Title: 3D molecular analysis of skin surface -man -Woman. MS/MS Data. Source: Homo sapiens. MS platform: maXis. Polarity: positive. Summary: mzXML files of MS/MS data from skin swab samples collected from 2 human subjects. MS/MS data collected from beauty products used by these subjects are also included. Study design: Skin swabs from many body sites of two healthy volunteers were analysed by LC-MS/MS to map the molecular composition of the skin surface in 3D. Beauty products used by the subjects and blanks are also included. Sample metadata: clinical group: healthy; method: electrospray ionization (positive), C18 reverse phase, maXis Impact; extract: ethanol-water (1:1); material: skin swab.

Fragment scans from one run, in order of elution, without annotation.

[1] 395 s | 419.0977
416.3736, 100%; 284.2617, 92%; 417.3720, 73%; 283.2647, 56%; 390.7569, 50%; 398.1356, 50%; 332.9545, 44%; 267.0854, 39%; 285.2717, 37%; 248.1139, 34%; 353.2325, 34%; 284.1569, 34%; 142.9388, 30%; 353.3036, 30%; 265.1636, 28%; 303.1068, 28%; 335.0165, 27%; 291.2177, 26%; 374.6990, 26%; 297.2846, 25%; 292.1490, 24%; 250.8169, 23%; 298.2725, 21%; 417.1952, 17%; 416.4354, 9%

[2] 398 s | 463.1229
190.1210, 100%; 442.7340, 88%; 334.1501, 82%; 424.7934, 79%; 417.0039, 78%; 232.1366, 75%; 376.2450, 68%; 397.2425, 65%; 461.1397, 65%; 235.1113, 63%; 336.9459, 62%; 377.1953, 62%; 460.2555, 62%; 80.9797, 60%; 380.1187, 60%; 254.9813, 59%; 215.0830, 57%; 425.1831, 57%; 275.9614, 56%; 407.1797, 54%; 156.8886, 53%; 188.1097, 53%; 191.0331, 50%; 199.0897, 50%; 295.1326, 50%; 375.1920, 50%; 461.2764, 50%; 378.0846, 49%

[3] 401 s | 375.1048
205.0213, 100%; 188.1016, 91%; 373.2675, 91%; 280.1658, 78%; 181.9546, 70%; 285.1474, 63%; 259.9049, 59%; 246.9336, 57%; 323.2264, 57%; 372.1111, 43%; 135.0036, 35%; 294.0808, 9%

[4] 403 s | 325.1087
323.2527, 100%; 272.9713, 59%; 186.2312, 48%; 107.9712, 42%; 135.0151, 42%; 303.2731, 41%; 310.3032, 38%; 250.0296, 35%; 241.2133, 35%; 277.0899, 31%; 265.2576, 30%; 156.8837, 28%; 285.2733, 27%; 264.9692, 24%

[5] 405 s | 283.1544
250.1522, 100%; 123.1156, 86%; 99.0450, 80%; 107.0838, 80%; 266.2533, 78%; 171.1389, 76%; 125.0975, 71%; 237.2305, 59%; 221.0274, 27%

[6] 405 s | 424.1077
243.1487, 100%; 377.9568, 95%; 116.9831, 93%; 85.0533, 91%; 254.1494, 85%; 199.1318, 78%; 217.1512, 76%; 404.1856, 76%; 323.8167, 71%; 266.1754, 65%; 265.2509, 64%; 399.1604, 64%; 421.3592, 64%; 288.9265, 62%; 385.2220, 58%; 385.1674, 56%; 335.1765, 55%; 375.9439, 53%; 158.9617, 47%; 76.9291, 45%; 355.3035, 45%; 241.1390, 42%; 402.7626, 38%; 375.9709, 35%; 400.4416, 25%; 286.3143, 9%

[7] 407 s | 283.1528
195.1784, 100%; 281.2094, 100%; 177.1101, 96%; 281.1660, 95%; 101.0655, 89%; 149.1356, 84%; 220.8472, 80%; 159.1325, 69%; 163.1514, 69%; 97.1060, 64%; 229.1600, 64%; 241.2536, 62%; 247.2434, 55%; 281.2862, 24%; 145.1672, 9%

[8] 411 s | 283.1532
247.2396, 100%; 211.1299, 42%; 269.2203, 42%; 172.1143, 41%; 156.8890, 37%; 146.1064, 31%; 153.8583, 30%; 215.2032, 29%; 132.9906, 28%; 226.9455, 28%

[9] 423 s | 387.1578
385.2995, 100%; 313.2780, 83%; 344.9579, 51%; 97.0829, 49%; 354.7243, 46%; 239.2380, 43%; 385.1736, 43%; 283.2599, 42%; 385.3457, 42%; 131.0749, 40%; 253.2031, 39%; 289.1919, 39%; 112.9955, 38%; 113.1373, 37%; 357.2361, 35%; 245.0496, 32%; 201.1401, 30%; 242.0528, 28%; 231.2775, 27%; 257.9240, 26%; 349.3143, 24%; 326.8478, 20%; 271.8986, 17%

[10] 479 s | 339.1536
245.1404, 100%; 337.1017, 100%; 290.9819, 83%; 272.0927, 81%; 157.9808, 76%; 318.1574, 74%; 240.1868, 67%; 281.9357, 67%; 327.2154, 67%; 337.1601, 67%; 337.3246, 59%; 220.1010, 50%; 216.0486, 46%; 276.8698, 46%; 290.8835, 39%; 274.2799, 20%

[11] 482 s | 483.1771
481.2579, 100%; 361.7377, 64%; 480.2067, 56%; 245.7919, 54%; 320.8606, 48%; 342.2361, 47%; 428.2525, 47%; 443.2676, 46%; 436.3163, 45%; 445.2779, 45%; 125.1028, 42%; 227.1158, 41%; 233.7934, 41%; 481.5464, 41%; 441.1555, 40%; 452.2885, 40%; 341.2207, 39%; 447.3589, 39%; 453.2667, 38%; 480.5556, 38%; 251.1147, 37%; 481.1185, 37%; 351.1060, 35%; 481.3063, 35%; 323.2258, 33%; 481.3619, 32%; 369.9016, 31%; 360.2404, 29%

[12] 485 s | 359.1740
341.3071, 100%; 267.2688, 58%; 342.3040, 34%; 342.3327, 24%; 111.1208, 20%; 243.8801, 20%; 127.1476, 19%; 285.2719, 17%; 109.1018, 17%; 303.2889, 16%; 207.2081, 15%; 341.9597, 15%; 268.2710, 15%; 315.2181, 14%; 128.9920, 14%; 138.1419, 14%; 155.1770, 13%; 339.9355, 13%; 272.2732, 12%; 285.3138, 11%; 277.8739, 11%; 279.7180, 11%; 267.3040, 11%; 278.0730, 11%; 345.1321, 10%; 250.9214, 10%; 340.1336, 9%; 249.2543, 9%

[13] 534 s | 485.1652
384.7109, 100%; 226.9445, 96%; 441.3246, 96%; 385.0388, 92%; 363.9567, 88%; 183.1017, 86%; 483.3711, 78%; 265.9576, 76%; 371.9498, 76%; 483.2136, 76%; 122.0814, 75%; 213.0473, 71%; 446.8223, 69%; 200.9775, 67%; 214.9044, 67%; 362.2125, 65%; 413.2580, 65%; 482.2648, 65%; 363.4330, 61%; 372.9714, 59%; 482.3260, 59%; 348.2347, 57%; 369.1955, 57%; 415.2872, 57%; 464.9128, 57%; 482.2211, 57%; 443.3084, 55%; 368.4121, 51%

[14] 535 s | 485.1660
482.2764, 100%; 132.9917, 93%; 385.0699, 79%; 420.8777, 79%; 351.2117, 77%; 144.0750, 74%; 270.9852, 74%; 304.9796, 72%; 389.4009, 72%; 474.9508, 72%; 206.0589, 70%; 352.8959, 70%; 329.0369, 63%; 271.9853, 60%; 280.8951, 56%; 401.9366, 56%; 243.9431, 51%; 406.8266, 51%; 226.9503, 49%; 481.7141, 46%; 326.9970, 44%; 483.2615, 44%; 211.0101, 40%; 405.6835, 30%; 145.9657, 19%

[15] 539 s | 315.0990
315.1035, 100%; 313.2086, 37%; 250.9517, 24%; 270.1146, 23%; 313.2345, 22%; 212.9920, 21%; 303.0648, 17%; 313.3724, 16%; 284.0289, 7%; 294.0529, 7%; 100.9764, 3%

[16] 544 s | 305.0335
264.1370, 100%; 303.1057, 84%; 303.1443, 82%; 288.8686, 70%; 126.9776, 68%; 298.1517, 47%; 98.0997, 35%; 301.0968, 32%; 301.6772, 26%; 301.9676, 19%; 243.2567, 9%

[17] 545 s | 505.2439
117.0918, 100%; 309.2975, 60%; 393.9022, 55%; 503.1164, 50%; 389.1692, 46%; 113.1336, 46%; 255.2694, 45%; 115.0786, 43%; 320.8653, 42%; 142.1704, 41%; 367.1411, 39%; 171.1328, 35%; 226.9473, 35%; 155.1825, 32%; 212.0578, 32%; 461.2383, 32%; 390.9299, 32%; 421.2206, 32%; 313.3142, 31%; 389.0279, 31%; 473.2652, 31%; 302.9920, 30%; 437.2510, 29%; 92.0735, 28%; 388.8630, 28%; 459.3982, 27%; 184.8940, 25%; 251.1882, 25%

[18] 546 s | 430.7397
226.9516, 100%; 158.9634, 20%; 428.8927, 11%; 231.9692, 9%; 133.0766, 9%; 158.9834, 9%; 310.2993, 8%; 429.1702, 8%; 328.0450, 8%; 220.0162, 8%; 133.1570, 7%; 292.9926, 7%; 415.2505, 7%; 250.8603, 7%; 363.0802, 7%; 161.1360, 6%; 113.9011, 5%; 227.9574, 5%; 362.1063, 5%; 362.9262, 5%; 428.3406, 5%

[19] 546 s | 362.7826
226.9516, 100%; 158.9646, 48%; 291.1891, 15%; 361.1342, 14%; 227.9467, 14%; 360.1776, 13%; 295.8574, 13%; 295.0912, 12%; 227.1933, 10%; 361.1035, 8%; 225.1582, 7%; 361.2170, 7%; 227.2383, 4%

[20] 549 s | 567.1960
362.9305, 100%; 226.9490, 69%; 430.9106, 58%; 529.7920, 33%; 367.0384, 29%; 564.8483, 29%; 295.0161, 26%; 348.2534, 26%; 565.3316, 25%; 481.2167, 24%; 534.8608, 24%; 275.1023, 24%; 498.8898, 24%; 542.6290, 24%; 270.9756, 23%; 363.9265, 23%; 497.1845, 23%; 500.8741, 23%; 396.0896, 22%; 158.9634, 22%; 218.9226, 21%; 428.2462, 21%; 439.3996, 21%; 323.0365, 19%; 432.8625, 18%; 455.1475, 18%; 499.9304, 18%; 556.2922, 18%

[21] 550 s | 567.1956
226.9504, 100%; 362.9270, 70%; 430.9100, 34%; 227.9589, 27%; 158.9694, 22%; 185.0430, 22%; 133.0858, 20%; 294.9381, 20%; 531.9423, 19%; 270.9821, 18%; 563.3547, 17%; 224.8419, 17%; 432.8750, 17%; 313.3109, 16%; 533.3523, 16%; 536.3253, 16%; 364.8989, 16%; 361.3609, 16%; 472.9669, 16%; 565.4112, 16%; 498.9076, 15%; 301.2075, 14%; 539.8427, 14%; 496.8828, 14%; 400.7608, 14%; 565.5390, 14%; 493.7472, 12%; 135.0027, 12%

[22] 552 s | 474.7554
270.9794, 100%; 406.9507, 39%; 135.0038, 29%; 200.9521, 23%; 199.1395, 21%; 269.9609, 21%; 271.9787, 19%; 444.2976, 19%; 472.2701, 19%; 472.3383, 18%; 308.8882, 17%; 338.9601, 17%; 427.8671, 17%; 472.1274, 17%; 422.0788, 16%; 473.1894, 16%; 473.2523, 16%; 458.4050, 15%; 335.9638, 15%; 457.3788, 15%; 471.3278, 15%; 471.4099, 13%; 461.2983, 13%; 461.3495, 13%; 226.9324, 10%

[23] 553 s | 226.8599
158.9651, 100%; 143.9612, 97%; 157.0900, 48%; 111.0859, 38%; 168.0674, 38%; 183.0939, 32%; 198.1134, 32%; 90.9772, 32%; 114.9572, 32%; 188.1447, 30%; 184.1024, 27%; 98.9611, 25%; 128.9678, 22%; 206.1193, 12%

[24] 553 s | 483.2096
481.2601, 100%; 179.0000, 37%; 480.5627, 36%; 309.1162, 36%; 281.9439, 34%; 441.3044, 32%; 481.5396, 32%; 363.9345, 31%; 353.2254, 25%; 480.2705, 24%; 135.0006, 23%; 445.7971, 19%; 481.1606, 14%; 348.9933, 13%; 357.3777, 12%; 351.9736, 10%; 372.7606, 9%; 477.8749, 9%; 124.8388, 4%; 145.8482, 4%

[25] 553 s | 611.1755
474.9432, 100%; 609.3835, 56%; 406.9587, 34%; 599.3513, 34%; 330.2334, 30%; 226.9543, 29%; 430.9218, 28%; 135.0006, 27%; 325.9010, 27%; 252.8884, 26%; 475.1382, 25%; 541.8983, 24%; 609.3956, 24%; 269.9549, 24%; 361.2555, 24%; 540.8981, 24%; 555.5046, 24%; 609.1394, 24%; 268.9357, 23%; 270.9798, 23%; 576.3810, 23%; 344.9788, 22%; 392.0292, 22%; 608.8864, 22%; 286.8367, 21%; 551.4457, 21%; 609.4117, 21%; 200.9553, 20%

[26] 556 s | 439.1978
437.2332, 100%; 328.1180, 26%; 216.9284, 24%; 371.1666, 23%; 270.1317, 22%; 201.0401, 20%; 375.8872, 20%; 234.8977, 19%; 296.8962, 19%; 331.0913, 19%; 345.9666, 19%; 229.0694, 18%; 330.9247, 18%; 144.9581, 18%; 347.1854, 18%; 328.3162, 17%; 331.1746, 17%; 371.1413, 17%; 207.2467, 16%; 160.1351, 16%; 379.4373, 16%; 343.0892, 14%; 413.3884, 14%; 279.8896, 13%; 325.8617, 13%; 422.2885, 13%; 436.3565, 13%; 241.9246, 12%

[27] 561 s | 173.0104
168.8476, 100%; 133.9945, 98%; 171.1073, 89%; 171.1386, 83%; 89.0290, 80%; 129.0697, 76%; 171.0605, 76%; 146.0863, 70%; 156.0121, 61%; 171.0813, 54%; 97.0229, 48%; 168.1992, 22%

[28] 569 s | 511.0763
142.9408, 100%; 507.8019, 94%; 509.2748, 55%; 509.4034, 53%; 374.2375, 48%; 308.8925, 45%; 508.3151, 44%; 197.9667, 43%; 144.9341, 42%; 477.3358, 42%; 486.3297, 42%; 305.1650, 39%; 374.9154, 38%; 478.3015, 37%; 475.3033, 36%; 306.8954, 35%; 508.3581, 35%; 309.9986, 34%; 470.3142, 34%; 373.2296, 33%; 173.0886, 32%; 469.3264, 32%; 503.7472, 31%; 509.1930, 29%; 264.9303, 28%; 508.0710, 28%; 372.9106, 25%; 508.5466, 25%

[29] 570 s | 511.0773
142.9394, 100%; 508.3203, 69%; 508.5739, 54%; 509.3346, 51%; 508.8118, 47%; 456.2702, 46%; 308.1238, 42%; 509.4225, 42%; 357.1488, 39%; 439.2756, 39%; 128.9575, 37%; 144.9390, 37%; 135.0054, 36%; 187.1037, 36%; 442.0661, 35%; 135.1164, 34%; 284.3250, 34%; 305.9514, 34%; 307.9701, 34%; 430.9158, 34%; 226.9451, 31%; 375.9337, 31%; 270.9796, 29%; 310.9838, 29%; 223.0201, 27%; 445.0250, 25%; 469.3958, 25%; 313.2870, 24%

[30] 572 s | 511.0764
142.9410, 100%; 507.2107, 67%; 264.9274, 65%; 309.9990, 65%; 226.9436, 64%; 317.1098, 60%; 362.9297, 60%; 469.7970, 60%; 494.4120, 59%; 287.1607, 58%; 376.9646, 58%; 374.1417, 55%; 421.3487, 51%; 463.3494, 51%; 509.4136, 51%; 445.9701, 50%; 509.2492, 47%; 508.3549, 46%; 244.1336, 45%; 149.9771, 42%; 437.2593, 42%; 381.2888, 41%; 218.8996, 38%; 389.9640, 37%; 312.0415, 33%; 380.2675, 33%; 307.6908, 13%; 498.8778, 13%

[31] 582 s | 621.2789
313.3087, 100%; 197.2268, 54%; 251.1794, 50%; 117.0944, 44%; 255.2645, 44%; 352.8966, 42%; 619.4066, 40%; 567.8803, 38%; 141.1670, 36%; 175.1390, 36%; 164.9273, 35%; 270.9728, 34%; 314.3068, 34%; 115.0789, 33%; 127.1507, 30%; 418.9255, 30%; 198.2424, 29%; 429.3885, 29%; 90.9791, 28%; 388.8405, 28%; 119.1076, 28%; 578.5142, 28%; 315.3083, 27%; 96.8661, 26%; 554.8720, 26%; 619.7203, 26%; 176.9930, 26%; 263.1229, 26%

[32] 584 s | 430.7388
226.9531, 100%; 294.9406, 18%; 428.3122, 11%; 428.3503, 11%; 259.0748, 10%; 227.9522, 9%; 270.9763, 9%; 303.1039, 8%; 429.1744, 8%; 375.9646, 8%; 158.9649, 8%; 428.2155, 7%; 291.8706, 7%; 388.8488, 7%; 373.2224, 6%; 396.1065, 6%; 428.2803, 6%; 133.8265, 6%; 362.9335, 6%; 363.1231, 6%; 428.7335, 6%; 382.4399, 5%; 395.1487, 5%; 295.9508, 5%; 318.9019, 5%

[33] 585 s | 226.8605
158.9646, 100%; 185.1084, 27%; 211.1728, 24%; 143.9608, 22%; 105.1360, 21%; 183.0914, 21%; 182.0966, 20%; 193.1622, 20%; 106.0672, 19%; 198.1193, 17%; 158.1020, 16%; 184.9839, 15%; 90.9811, 14%; 184.1080, 14%; 121.0878, 12%; 156.9955, 12%; 199.0110, 5%

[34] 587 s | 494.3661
135.0053, 100%; 330.2735, 76%; 362.9281, 75%; 113.9673, 67%; 411.3194, 65%; 345.9333, 64%; 492.2459, 62%; 289.3296, 58%; 296.9236, 55%; 158.9638, 52%; 409.1510, 50%; 424.8892, 50%; 460.9705, 50%; 326.7856, 49%; 124.1417, 48%; 455.3565, 48%; 165.0142, 45%; 270.3099, 45%; 317.9109, 45%; 169.8057, 43%; 335.3268, 43%; 429.3885, 42%; 491.1197, 42%; 491.2045, 42%; 283.2588, 40%; 288.9539, 40%; 252.7177, 39%; 256.9681, 39%

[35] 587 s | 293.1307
160.1355, 100%; 158.9649, 15%; 161.1451, 12%; 82.0876, 10%; 226.9516, 8%; 237.2214, 8%; 162.1383, 7%; 172.8008, 7%; 159.9715, 7%; 85.8878, 7%; 291.2214, 6%; 247.9697, 6%; 291.1773, 6%; 273.2181, 5%; 274.2157, 4%

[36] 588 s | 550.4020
257.0703, 100%; 298.3477, 95%; 413.2589, 92%; 369.0702, 80%; 124.1217, 75%; 300.3522, 73%; 346.0443, 73%; 107.9684, 71%; 423.8480, 71%; 547.3508, 71%; 484.2695, 69%; 417.2167, 68%; 434.4548, 68%; 123.9311, 66%; 511.3059, 64%; 518.3088, 63%; 299.3460, 61%; 210.9818, 58%; 362.9219, 58%; 235.8319, 54%; 337.9483, 54%; 216.9254, 53%; 364.8883, 53%; 345.0899, 49%; 392.2423, 49%; 481.2046, 49%; 483.2760, 49%; 479.5298, 47%

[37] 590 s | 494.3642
491.3322, 100%; 284.3415, 98%; 226.9460, 91%; 382.8521, 85%; 242.2806, 82%; 243.2914, 80%; 374.2491, 80%; 271.9793, 78%; 272.9681, 78%; 226.9749, 76%; 288.9335, 75%; 491.7955, 75%; 409.1870, 73%; 294.9414, 71%; 373.0720, 71%; 270.3186, 69%; 286.8166, 69%; 372.1847, 69%; 419.0232, 69%; 457.1373, 69%; 226.1182, 67%; 204.0874, 65%; 243.1270, 65%; 445.8183, 65%; 492.2590, 65%; 120.9344, 64%; 359.9443, 62%; 463.2675, 60%

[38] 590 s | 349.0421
347.1704, 100%; 250.2278, 65%; 177.9287, 49%; 190.7828, 47%; 173.0808, 39%; 83.0205, 37%; 283.0745, 34%; 346.8146, 33%; 347.1316, 32%; 311.1208, 30%; 302.0271, 23%; 278.8849, 16%

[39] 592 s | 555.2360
135.0052, 100%; 424.2779, 59%; 475.2771, 57%; 158.9662, 53%; 415.1946, 49%; 552.3652, 48%; 319.9897, 47%; 519.3329, 47%; 552.2919, 46%; 261.1284, 45%; 265.9710, 45%; 389.3074, 44%; 364.4092, 43%; 553.4117, 43%; 354.1124, 40%; 553.7008, 39%; 226.9618, 38%; 215.1294, 37%; 551.3429, 37%; 551.8290, 37%; 151.8642, 36%; 243.9467, 35%; 270.9825, 35%; 285.9914, 35%; 489.3007, 35%; 509.1838, 35%; 447.1259, 34%; 519.6776, 34%

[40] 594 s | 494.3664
270.3171, 100%; 226.9536, 73%; 221.9870, 56%; 112.9668, 51%; 182.8491, 47%; 242.2868, 47%; 441.7981, 40%; 298.3449, 37%; 287.9707, 36%; 425.1312, 35%; 491.3015, 35%; 158.9688, 34%; 355.9536, 34%; 308.0677, 33%; 135.0053, 32%; 378.8328, 32%; 268.2999, 31%; 268.9620, 31%; 287.1504, 31%; 492.1885, 31%; 361.0667, 30%; 459.2673, 30%; 293.9956, 29%; 362.9219, 29%; 224.9379, 28%; 240.2684, 28%; 84.0280, 27%; 431.3536, 27%

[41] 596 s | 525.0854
522.5923, 100%; 252.9645, 33%; 226.9522, 30%; 184.8886, 29%; 298.3415, 28%; 407.9403, 28%; 440.1517, 26%; 523.3237, 26%; 135.0030, 25%; 296.9099, 25%; 457.3715, 25%; 118.9751, 23%; 509.2515, 23%; 458.9432, 22%; 428.0164, 22%; 523.2360, 22%; 523.1541, 21%; 268.2999, 20%; 520.2360, 20%; 320.8591, 20%; 414.7652, 20%; 523.4272, 20%; 288.9201, 19%; 522.2078, 19%; 523.2734, 17%; 389.8536, 15%; 522.6945, 14%; 387.9974, 7%

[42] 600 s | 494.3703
270.3134, 100%; 226.9515, 67%; 375.9066, 61%; 405.3080, 49%; 408.6602, 49%; 359.0353, 47%; 425.8661, 44%; 454.5077, 44%; 491.3105, 42%; 352.0300, 41%; 362.9258, 41%; 362.9523, 40%; 242.2932, 38%; 288.9946, 38%; 491.8311, 38%; 226.9780, 34%; 270.9865, 34%; 280.1227, 34%; 423.9382, 34%; 481.1917, 29%; 492.2328, 29%; 158.9635, 28%; 492.3055, 27%; 429.3928, 25%; 247.9196, 25%; 441.9949, 25%; 448.1831, 25%; 294.0401, 24%

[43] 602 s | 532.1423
497.3312, 100%; 397.2206, 96%; 243.9473, 89%; 362.9300, 85%; 530.3803, 83%; 430.8997, 74%; 142.1307, 72%; 485.8524, 72%; 465.2217, 68%; 463.8553, 66%; 466.2242, 66%; 529.3724, 60%; 453.7704, 55%; 363.9771, 53%; 465.3867, 53%; 470.0174, 49%; 465.1806, 40%; 217.8206, 34%; 372.0548, 13%

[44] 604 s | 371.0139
369.4289, 100%; 368.4251, 86%; 329.2447, 65%; 301.2097, 63%; 369.2925, 63%; 324.3409, 61%; 369.4009, 49%; 165.0349, 44%; 175.0555, 43%; 105.0748, 36%; 150.9756, 33%; 330.2522, 33%; 243.2050, 32%; 296.7184, 31%; 325.0760, 31%; 331.2547, 30%; 283.2592, 27%; 369.2543, 26%; 368.6618, 24%; 369.2084, 22%; 251.1672, 21%; 367.1122, 19%; 368.8567, 15%

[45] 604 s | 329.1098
312.3371, 100%; 289.1464, 92%; 327.1103, 92%; 313.2697, 63%; 116.9954, 59%; 262.9006, 55%; 327.1855, 47%; 233.0930, 41%; 200.8655, 37%

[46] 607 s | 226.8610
158.9643, 100%; 186.9787, 61%; 140.9966, 54%; 167.1069, 30%; 200.1272, 30%; 185.1086, 28%; 196.1107, 27%; 197.1040, 27%; 225.1143, 27%; 119.9562, 26%; 143.9709, 26%; 209.1046, 24%; 211.1122, 20%; 159.8333, 7%
